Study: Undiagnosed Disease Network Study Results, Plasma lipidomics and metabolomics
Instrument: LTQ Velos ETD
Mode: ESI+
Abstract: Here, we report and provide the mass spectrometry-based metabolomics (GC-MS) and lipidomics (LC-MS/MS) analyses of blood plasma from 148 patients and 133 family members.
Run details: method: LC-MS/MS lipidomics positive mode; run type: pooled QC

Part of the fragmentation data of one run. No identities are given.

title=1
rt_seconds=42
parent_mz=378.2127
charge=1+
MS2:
| 85.065 | 91 |
| 95.099 | 190 |
| 97.112 | 565 |
| 99.113 | 613 |
| 101.069 | 300 |
| 109.145 | 154 |
| 113.139 | 406 |
| 115.103 | 583 |
| 125.142 | 145 |
| 139.089 | 87 |
| 141.031 | 365 |
| 153.147 | 76 |
| 155.124 | 106 |
| 157.111 | 514 |
| 159.145 | 93 |
| 169.143 | 76 |
| 248.257 | 461 |
| 287.181 | 84 |
| 301.034 | 144 |
| 315.212 | 136 |
| 316.836 | 79 |
| 317.856 | 127 |
| 320.337 | 94 |
| 333.317 | 83 |
| 342.282 | 76 |
| 343.293 | 221 |
| 360.242 | 395 |
| 361.243 | 999 |

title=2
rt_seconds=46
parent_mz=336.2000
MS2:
| 99.111 | 91 |
| 100.987 | 94 |
| 111.107 | 53 |
| 113.006 | 52 |
| 115.149 | 195 |
| 123.079 | 100 |
| 131.050 | 40 |
| 139.145 | 69 |
| 150.171 | 48 |
| 151.193 | 40 |
| 157.043 | 55 |
| 161.984 | 60 |
| 193.155 | 39 |
| 206.234 | 111 |
| 222.116 | 70 |
| 248.299 | 77 |
| 251.190 | 54 |
| 269.307 | 43 |
| 274.186 | 53 |
| 276.267 | 221 |
| 278.145 | 141 |
| 285.158 | 58 |
| 290.134 | 113 |
| 294.320 | 68 |
| 300.272 | 123 |
| 301.237 | 61 |
| 318.184 | 999 |
| 319.225 | 492 |

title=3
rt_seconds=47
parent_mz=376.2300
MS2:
| 97.054 | 110 |
| 98.995 | 315 |
| 109.097 | 43 |
| 111.086 | 40 |
| 113.067 | 119 |
| 115.114 | 47 |
| 123.029 | 40 |
| 125.164 | 51 |
| 141.066 | 39 |
| 153.072 | 31 |
| 154.998 | 31 |
| 157.015 | 472 |
| 165.067 | 40 |
| 167.042 | 28 |
| 169.106 | 82 |
| 171.123 | 27 |
| 181.142 | 36 |
| 229.155 | 61 |
| 246.124 | 58 |
| 299.111 | 62 |
| 301.191 | 37 |
| 312.747 | 49 |
| 316.314 | 34 |
| 325.196 | 29 |
| 331.234 | 37 |
| 341.166 | 349 |
| 358.326 | 212 |
| 359.179 | 999 |

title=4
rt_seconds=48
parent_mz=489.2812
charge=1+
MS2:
| 123.056 | 41 |
| 254.954 | 84 |
| 271.185 | 49 |
| 283.112 | 53 |
| 291.236 | 40 |
| 327.155 | 42 |
| 329.262 | 40 |
| 359.187 | 148 |
| 369.223 | 48 |
| 401.218 | 79 |
| 412.144 | 57 |
| 413.179 | 41 |
| 414.284 | 50 |
| 415.223 | 67 |
| 417.252 | 49 |
| 427.410 | 42 |
| 429.436 | 88 |
| 431.130 | 64 |
| 443.285 | 65 |
| 445.365 | 108 |
| 453.222 | 55 |
| 454.277 | 112 |
| 457.281 | 58 |
| 471.213 | 552 |
| 472.238 | 500 |
| 477.848 | 51 |
| 480.874 | 559 |
| 489.282 | 999 |

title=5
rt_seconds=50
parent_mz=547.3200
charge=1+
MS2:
| 123.051 | 111 |
| 285.118 | 119 |
| 303.100 | 152 |
| 329.094 | 108 |
| 343.060 | 116 |
| 345.226 | 112 |
| 359.265 | 113 |
| 361.412 | 123 |
| 403.270 | 111 |
| 415.257 | 209 |
| 417.339 | 509 |
| 427.145 | 207 |
| 443.293 | 147 |
| 447.323 | 107 |
| 449.139 | 138 |
| 459.309 | 236 |
| 471.315 | 147 |
| 485.402 | 109 |
| 487.280 | 382 |
| 489.350 | 383 |
| 501.400 | 133 |
| 503.357 | 122 |
| 511.350 | 114 |
| 512.261 | 333 |
| 528.712 | 293 |
| 529.406 | 999 |
| 530.260 | 887 |
| 538.657 | 172 |

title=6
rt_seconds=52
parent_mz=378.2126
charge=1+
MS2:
| 85.007 | 115 |
| 99.080 | 459 |
| 109.134 | 119 |
| 111.093 | 332 |
| 112.959 | 323 |
| 115.083 | 488 |
| 117.108 | 73 |
| 123.070 | 258 |
| 127.076 | 70 |
| 137.152 | 135 |
| 141.051 | 298 |
| 142.099 | 130 |
| 153.071 | 126 |
| 155.134 | 123 |
| 157.033 | 557 |
| 169.062 | 98 |
| 171.110 | 202 |
| 209.247 | 89 |
| 231.178 | 120 |
| 247.067 | 100 |
| 248.144 | 375 |
| 301.116 | 100 |
| 318.224 | 139 |
| 326.989 | 90 |
| 342.239 | 88 |
| 343.225 | 137 |
| 360.218 | 647 |
| 361.196 | 999 |

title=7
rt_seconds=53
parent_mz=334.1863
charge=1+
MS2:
| 97.057 | 361 |
| 99.098 | 245 |
| 101.088 | 225 |
| 109.125 | 147 |
| 111.025 | 179 |
| 113.028 | 170 |
| 115.058 | 210 |
| 123.069 | 136 |
| 125.050 | 144 |
| 131.103 | 151 |
| 139.085 | 101 |
| 141.177 | 170 |
| 149.093 | 174 |
| 153.129 | 79 |
| 157.115 | 215 |
| 167.140 | 109 |
| 169.125 | 264 |
| 171.139 | 325 |
| 183.195 | 87 |
| 187.181 | 99 |
| 204.138 | 95 |
| 257.185 | 70 |
| 274.140 | 221 |
| 289.318 | 68 |
| 298.147 | 81 |
| 299.100 | 168 |
| 316.164 | 523 |
| 317.196 | 999 |

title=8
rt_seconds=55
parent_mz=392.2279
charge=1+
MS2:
| 95.124 | 76 |
| 97.113 | 134 |
| 99.087 | 271 |
| 101.127 | 131 |
| 111.149 | 85 |
| 115.155 | 150 |
| 123.152 | 114 |
| 125.099 | 87 |
| 127.121 | 69 |
| 137.139 | 58 |
| 141.185 | 62 |
| 149.023 | 81 |
| 153.106 | 81 |
| 157.064 | 223 |
| 169.091 | 54 |
| 171.115 | 80 |
| 227.128 | 87 |
| 262.172 | 115 |
| 329.304 | 142 |
| 332.381 | 83 |
| 341.267 | 131 |
| 346.237 | 86 |
| 347.296 | 73 |
| 356.199 | 55 |
| 357.239 | 357 |
| 374.226 | 619 |
| 375.272 | 999 |
| 384.284 | 62 |

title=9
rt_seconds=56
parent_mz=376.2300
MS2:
| 99.036 | 355 |
| 101.115 | 39 |
| 109.059 | 57 |
| 111.109 | 61 |
| 113.089 | 122 |
| 115.052 | 45 |
| 125.101 | 39 |
| 141.100 | 74 |
| 153.112 | 35 |
| 157.065 | 469 |
| 169.156 | 95 |
| 171.130 | 42 |
| 181.200 | 27 |
| 183.184 | 34 |
| 185.109 | 43 |
| 212.958 | 28 |
| 215.151 | 31 |
| 229.119 | 36 |
| 246.227 | 31 |
| 299.241 | 88 |
| 301.186 | 29 |
| 313.058 | 68 |
| 316.221 | 40 |
| 317.223 | 36 |
| 331.297 | 61 |
| 341.090 | 396 |
| 358.306 | 174 |
| 359.191 | 999 |

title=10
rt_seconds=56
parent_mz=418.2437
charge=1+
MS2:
| 99.117 | 76 |
| 137.103 | 46 |
| 149.194 | 56 |
| 157.201 | 52 |
| 179.211 | 55 |
| 181.144 | 74 |
| 253.281 | 51 |
| 265.229 | 65 |
| 271.029 | 48 |
| 275.196 | 50 |
| 289.034 | 96 |
| 293.104 | 76 |
| 305.200 | 57 |
| 319.014 | 88 |
| 321.086 | 54 |
| 331.175 | 142 |
| 342.326 | 70 |
| 343.411 | 55 |
| 356.279 | 61 |
| 359.297 | 215 |
| 361.193 | 179 |
| 365.092 | 52 |
| 373.198 | 151 |
| 375.320 | 122 |
| 383.267 | 163 |
| 384.245 | 108 |
| 401.264 | 999 |
| 402.198 | 626 |

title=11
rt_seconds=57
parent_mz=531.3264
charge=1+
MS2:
| 123.006 | 105 |
| 197.063 | 128 |
| 211.165 | 134 |
| 255.174 | 107 |
| 267.109 | 99 |
| 269.164 | 110 |
| 271.132 | 109 |
| 295.267 | 108 |
| 311.038 | 114 |
| 327.053 | 105 |
| 329.198 | 104 |
| 341.221 | 171 |
| 343.246 | 135 |
| 401.238 | 395 |
| 411.225 | 117 |
| 415.199 | 108 |
| 427.208 | 124 |
| 433.098 | 121 |
| 443.131 | 255 |
| 455.217 | 121 |
| 457.261 | 104 |
| 468.075 | 173 |
| 471.164 | 252 |
| 473.195 | 288 |
| 495.184 | 106 |
| 496.210 | 458 |
| 513.241 | 999 |
| 514.280 | 842 |

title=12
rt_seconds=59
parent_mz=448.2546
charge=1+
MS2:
| 97.102 | 104 |
| 99.067 | 156 |
| 101.122 | 56 |
| 109.100 | 102 |
| 111.123 | 80 |
| 113.075 | 110 |
| 115.047 | 113 |
| 123.114 | 147 |
| 127.125 | 49 |
| 131.079 | 48 |
| 141.166 | 89 |
| 157.040 | 135 |
| 165.162 | 56 |
| 169.161 | 189 |
| 187.107 | 86 |
| 204.211 | 78 |
| 229.122 | 42 |
| 243.255 | 50 |
| 318.223 | 239 |
| 371.324 | 110 |
| 381.341 | 46 |
| 385.250 | 48 |
| 388.234 | 56 |
| 397.258 | 92 |
| 403.225 | 65 |
| 413.124 | 297 |
| 430.384 | 250 |
| 431.221 | 999 |

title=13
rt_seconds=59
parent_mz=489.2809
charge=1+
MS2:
| 123.124 | 75 |
| 255.024 | 83 |
| 269.133 | 123 |
| 271.110 | 77 |
| 281.187 | 80 |
| 283.249 | 87 |
| 291.054 | 91 |
| 297.166 | 77 |
| 301.190 | 76 |
| 341.219 | 80 |
| 355.298 | 84 |
| 357.131 | 149 |
| 359.189 | 336 |
| 368.918 | 114 |
| 387.249 | 74 |
| 391.089 | 69 |
| 401.205 | 229 |
| 413.389 | 84 |
| 415.259 | 139 |
| 429.236 | 181 |
| 431.263 | 205 |
| 443.455 | 160 |
| 445.198 | 148 |
| 453.282 | 155 |
| 454.374 | 182 |
| 471.333 | 717 |
| 472.259 | 903 |
| 480.878 | 999 |

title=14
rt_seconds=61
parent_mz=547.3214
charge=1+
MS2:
| 211.126 | 88 |
| 269.242 | 90 |
| 301.226 | 81 |
| 325.218 | 84 |
| 327.309 | 78 |
| 343.119 | 122 |
| 355.348 | 81 |
| 357.344 | 110 |
| 359.256 | 84 |
| 373.250 | 90 |
| 387.327 | 80 |
| 415.298 | 77 |
| 417.262 | 506 |
| 427.211 | 120 |
| 449.219 | 86 |
| 459.295 | 181 |
| 470.270 | 85 |
| 473.325 | 104 |
| 487.347 | 190 |
| 489.366 | 286 |
| 501.386 | 146 |
| 502.321 | 94 |
| 503.459 | 137 |
| 511.496 | 78 |
| 512.355 | 299 |
| 529.268 | 999 |
| 530.297 | 601 |
| 538.854 | 81 |

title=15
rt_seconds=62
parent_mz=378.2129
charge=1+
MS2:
| 91.127 | 71 |
| 97.129 | 400 |
| 101.124 | 215 |
| 113.129 | 340 |
| 115.104 | 380 |
| 123.124 | 175 |
| 125.019 | 78 |
| 129.165 | 78 |
| 142.177 | 150 |
| 155.167 | 98 |
| 157.065 | 563 |
| 158.056 | 77 |
| 171.221 | 102 |
| 191.182 | 67 |
| 195.233 | 159 |
| 231.086 | 100 |
| 243.181 | 71 |
| 248.184 | 294 |
| 255.187 | 58 |
| 285.109 | 67 |
| 301.271 | 67 |
| 318.288 | 197 |
| 325.203 | 68 |
| 333.190 | 78 |
| 342.314 | 83 |
| 343.189 | 320 |
| 360.238 | 664 |
| 361.217 | 999 |

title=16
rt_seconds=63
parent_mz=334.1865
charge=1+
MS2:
| 97.119 | 245 |
| 99.125 | 173 |
| 101.055 | 270 |
| 109.130 | 73 |
| 111.104 | 82 |
| 113.077 | 197 |
| 115.131 | 109 |
| 123.098 | 91 |
| 124.970 | 98 |
| 127.155 | 49 |
| 131.026 | 64 |
| 149.034 | 112 |
| 153.054 | 48 |
| 155.092 | 76 |
| 157.141 | 192 |
| 166.953 | 211 |
| 169.160 | 238 |
| 171.178 | 317 |
| 187.200 | 80 |
| 204.068 | 82 |
| 221.183 | 77 |
| 229.148 | 74 |
| 257.244 | 87 |
| 271.153 | 54 |
| 298.328 | 153 |
| 299.262 | 170 |
| 316.155 | 396 |
| 317.224 | 999 |

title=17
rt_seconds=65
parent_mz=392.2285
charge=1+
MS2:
| 97.084 | 176 |
| 99.031 | 180 |
| 101.036 | 77 |
| 109.142 | 71 |
| 111.082 | 88 |
| 113.086 | 200 |
| 115.104 | 101 |
| 123.112 | 121 |
| 125.099 | 75 |
| 127.053 | 51 |
| 141.122 | 52 |
| 143.141 | 60 |
| 149.093 | 82 |
| 157.151 | 206 |
| 169.163 | 96 |
| 187.186 | 51 |
| 262.136 | 57 |
| 279.139 | 62 |
| 280.141 | 50 |
| 329.222 | 103 |
| 332.251 | 98 |
| 334.191 | 52 |
| 341.185 | 92 |
| 356.307 | 97 |
| 357.242 | 370 |
| 374.220 | 540 |
| 375.159 | 999 |
| 384.235 | 64 |

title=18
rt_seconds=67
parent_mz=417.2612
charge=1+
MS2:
| 97.110 | 67 |
| 99.069 | 106 |
| 109.043 | 34 |
| 111.097 | 47 |
| 113.127 | 72 |
| 123.138 | 67 |
| 157.156 | 126 |
| 165.187 | 32 |
| 169.119 | 43 |
| 181.147 | 36 |
| 185.178 | 29 |
| 227.176 | 40 |
| 231.044 | 29 |
| 251.224 | 29 |
| 271.006 | 31 |
| 288.220 | 67 |
| 313.151 | 29 |
| 330.322 | 48 |
| 337.202 | 39 |
| 341.217 | 113 |
| 343.221 | 30 |
| 355.087 | 59 |
| 358.293 | 60 |
| 365.291 | 37 |
| 373.325 | 90 |
| 383.144 | 301 |
| 400.316 | 267 |
| 401.172 | 999 |

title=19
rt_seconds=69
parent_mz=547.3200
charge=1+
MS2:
| 281.259 | 116 |
| 283.101 | 118 |
| 317.250 | 178 |
| 357.168 | 135 |
| 362.191 | 89 |
| 389.208 | 114 |
| 403.151 | 100 |
| 417.197 | 639 |
| 427.233 | 95 |
| 433.173 | 93 |
| 445.414 | 97 |
| 448.958 | 256 |
| 453.522 | 107 |
| 459.157 | 251 |
| 471.320 | 180 |
| 484.328 | 168 |
| 487.122 | 446 |
| 489.187 | 511 |
| 501.353 | 193 |
| 503.279 | 186 |
| 511.275 | 179 |
| 512.326 | 417 |
| 515.289 | 89 |
| 517.217 | 164 |
| 529.213 | 999 |
| 530.233 | 890 |
| 536.416 | 150 |
| 539.086 | 153 |

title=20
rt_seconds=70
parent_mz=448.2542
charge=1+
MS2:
| 99.071 | 141 |
| 109.092 | 112 |
| 111.053 | 84 |
| 113.121 | 89 |
| 115.115 | 154 |
| 123.119 | 170 |
| 125.035 | 77 |
| 139.140 | 82 |
| 141.074 | 64 |
| 143.091 | 67 |
| 153.063 | 56 |
| 155.102 | 53 |
| 157.103 | 132 |
| 169.075 | 259 |
| 179.142 | 53 |
| 187.131 | 76 |
| 204.191 | 106 |
| 243.010 | 52 |
| 301.198 | 75 |
| 318.124 | 476 |
| 371.253 | 95 |
| 381.264 | 97 |
| 385.210 | 103 |
| 388.195 | 80 |
| 403.364 | 63 |
| 413.251 | 326 |
| 430.321 | 277 |
| 431.187 | 999 |

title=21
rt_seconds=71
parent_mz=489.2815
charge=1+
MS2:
| 123.137 | 85 |
| 255.203 | 63 |
| 285.240 | 75 |
| 315.210 | 73 |
| 327.235 | 70 |
| 329.211 | 124 |
| 341.205 | 72 |
| 357.234 | 120 |
| 359.196 | 308 |
| 369.201 | 102 |
| 375.232 | 73 |
| 385.317 | 67 |
| 389.180 | 77 |
| 401.228 | 180 |
| 412.286 | 73 |
| 415.337 | 141 |
| 417.338 | 64 |
| 427.338 | 80 |
| 429.272 | 237 |
| 431.168 | 121 |
| 436.450 | 74 |
| 443.291 | 105 |
| 445.376 | 76 |
| 453.297 | 97 |
| 454.256 | 255 |
| 471.262 | 951 |
| 472.309 | 749 |
| 480.857 | 999 |

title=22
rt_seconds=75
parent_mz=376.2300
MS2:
| 99.079 | 314 |
| 101.093 | 31 |
| 109.109 | 56 |
| 111.122 | 66 |
| 113.077 | 109 |
| 115.041 | 64 |
| 123.127 | 80 |
| 125.160 | 37 |
| 127.101 | 39 |
| 141.148 | 57 |
| 155.165 | 28 |
| 157.036 | 459 |
| 159.070 | 27 |
| 169.148 | 84 |
| 185.123 | 34 |
| 195.218 | 33 |
| 215.118 | 35 |
| 246.219 | 31 |
| 271.192 | 29 |
| 299.252 | 83 |
| 301.182 | 48 |
| 313.216 | 48 |
| 316.225 | 37 |
| 317.192 | 29 |
| 331.166 | 55 |
| 341.179 | 340 |
| 358.068 | 217 |
| 359.150 | 999 |

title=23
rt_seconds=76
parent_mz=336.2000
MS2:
| 99.093 | 83 |
| 113.041 | 45 |
| 115.102 | 119 |
| 121.084 | 35 |
| 123.141 | 79 |
| 137.120 | 42 |
| 151.192 | 29 |
| 164.187 | 36 |
| 218.183 | 35 |
| 222.256 | 108 |
| 224.257 | 38 |
| 248.305 | 48 |
| 249.195 | 39 |
| 269.307 | 27 |
| 272.039 | 32 |
| 274.205 | 47 |
| 275.152 | 45 |
| 276.171 | 47 |
| 277.184 | 94 |
| 278.201 | 52 |
| 285.246 | 36 |
| 289.727 | 34 |
| 292.151 | 34 |
| 294.238 | 58 |
| 300.214 | 90 |
| 301.243 | 70 |
| 318.232 | 999 |
| 319.127 | 333 |

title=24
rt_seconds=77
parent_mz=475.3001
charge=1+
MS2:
| 101.113 | 25 |
| 111.024 | 71 |
| 113.025 | 82 |
| 123.017 | 82 |
| 139.085 | 30 |
| 141.045 | 26 |
| 155.154 | 30 |
| 157.084 | 85 |
| 169.107 | 43 |
| 179.074 | 26 |
| 215.040 | 35 |
| 303.227 | 27 |
| 329.190 | 30 |
| 346.214 | 117 |
| 399.190 | 92 |
| 401.263 | 38 |
| 409.314 | 30 |
| 413.275 | 40 |
| 416.492 | 50 |
| 418.509 | 25 |
| 425.311 | 42 |
| 431.176 | 52 |
| 440.524 | 50 |
| 441.194 | 221 |
| 457.528 | 50 |
| 458.446 | 133 |
| 459.235 | 999 |
| 475.299 | 416 |

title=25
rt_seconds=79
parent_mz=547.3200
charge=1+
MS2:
| 123.123 | 128 |
| 300.342 | 82 |
| 329.212 | 100 |
| 333.211 | 88 |
| 341.262 | 91 |
| 345.229 | 81 |
| 357.178 | 162 |
| 359.231 | 131 |
| 401.334 | 112 |
| 417.281 | 472 |
| 427.272 | 132 |
| 433.275 | 92 |
| 443.439 | 137 |
| 449.180 | 140 |
| 457.294 | 97 |
| 459.339 | 243 |
| 470.315 | 134 |
| 471.372 | 124 |
| 473.349 | 155 |
| 485.498 | 100 |
| 487.289 | 344 |
| 489.277 | 282 |
| 501.401 | 170 |
| 503.410 | 109 |
| 511.403 | 204 |
| 512.325 | 310 |
| 529.268 | 999 |
| 530.201 | 988 |

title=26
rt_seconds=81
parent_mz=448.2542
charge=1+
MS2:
| 97.050 | 156 |
| 98.995 | 226 |
| 101.054 | 73 |
| 109.054 | 117 |
| 111.070 | 117 |
| 113.067 | 114 |
| 115.075 | 143 |
| 123.121 | 133 |
| 137.144 | 66 |
| 139.028 | 64 |
| 140.991 | 107 |
| 143.142 | 64 |
| 153.120 | 65 |
| 157.050 | 166 |
| 165.037 | 70 |
| 169.114 | 259 |
| 181.050 | 63 |
| 204.080 | 99 |
| 229.119 | 64 |
| 318.145 | 421 |
| 371.176 | 118 |
| 381.234 | 66 |
| 385.173 | 105 |
| 388.326 | 100 |
| 397.171 | 78 |
| 413.280 | 344 |
| 430.316 | 362 |
| 431.170 | 999 |

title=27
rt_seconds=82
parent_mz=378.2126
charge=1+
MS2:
| 95.109 | 266 |
| 99.089 | 674 |
| 101.063 | 355 |
| 109.105 | 217 |
| 111.147 | 223 |
| 113.123 | 442 |
| 115.048 | 500 |
| 117.037 | 130 |
| 121.087 | 89 |
| 123.061 | 337 |
| 125.048 | 112 |
| 127.144 | 72 |
| 137.042 | 141 |
| 141.073 | 562 |
| 157.044 | 480 |
| 213.163 | 92 |
| 220.174 | 85 |
| 221.160 | 72 |
| 248.165 | 394 |
| 268.316 | 71 |
| 311.215 | 68 |
| 315.266 | 119 |
| 318.305 | 153 |
| 327.237 | 86 |
| 334.379 | 66 |
| 343.168 | 318 |
| 360.192 | 925 |
| 361.174 | 999 |

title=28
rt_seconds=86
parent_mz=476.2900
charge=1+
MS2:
| 98.996 | 39 |
| 111.117 | 47 |
| 113.073 | 72 |
| 114.970 | 31 |
| 123.099 | 70 |
| 131.058 | 26 |
| 137.149 | 41 |
| 139.050 | 36 |
| 155.189 | 33 |
| 157.124 | 55 |
| 169.182 | 30 |
| 171.129 | 49 |
| 181.199 | 26 |
| 211.151 | 27 |
| 232.213 | 35 |
| 303.223 | 29 |
| 346.284 | 115 |
| 399.346 | 84 |
| 413.334 | 50 |
| 416.278 | 53 |
| 425.249 | 43 |
| 429.249 | 29 |
| 431.355 | 29 |
| 440.272 | 29 |
| 441.233 | 214 |
| 457.324 | 37 |
| 458.473 | 210 |
| 459.239 | 999 |

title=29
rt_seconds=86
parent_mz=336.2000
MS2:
| 97.096 | 62 |
| 99.070 | 89 |
| 113.136 | 80 |
| 123.137 | 94 |
| 137.115 | 34 |
| 157.175 | 56 |
| 169.108 | 27 |
| 178.086 | 57 |
| 181.130 | 26 |
| 204.180 | 99 |
| 206.173 | 46 |
| 222.157 | 121 |
| 224.193 | 26 |
| 248.266 | 104 |
| 258.288 | 38 |
| 261.122 | 34 |
| 262.304 | 31 |
| 273.194 | 43 |
| 274.236 | 37 |
| 276.205 | 91 |
| 278.289 | 99 |
| 279.208 | 44 |
| 290.235 | 129 |
| 291.841 | 39 |
| 300.291 | 126 |
| 301.259 | 40 |
| 318.259 | 999 |
| 319.179 | 474 |

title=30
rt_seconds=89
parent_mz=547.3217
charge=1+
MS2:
| 123.127 | 78 |
| 181.149 | 82 |
| 279.316 | 78 |
| 309.116 | 84 |
| 331.164 | 90 |
| 345.057 | 81 |
| 387.292 | 86 |
| 412.986 | 73 |
| 417.363 | 547 |
| 427.225 | 223 |
| 443.347 | 97 |
| 449.181 | 170 |
| 452.888 | 129 |
| 457.341 | 76 |
| 459.300 | 124 |
| 471.365 | 135 |
| 473.231 | 134 |
| 487.194 | 247 |
| 489.328 | 215 |
| 501.486 | 94 |
| 502.547 | 73 |
| 503.412 | 100 |
| 511.413 | 138 |
| 512.356 | 303 |
| 515.450 | 126 |
| 528.613 | 229 |
| 529.388 | 999 |
| 530.317 | 827 |
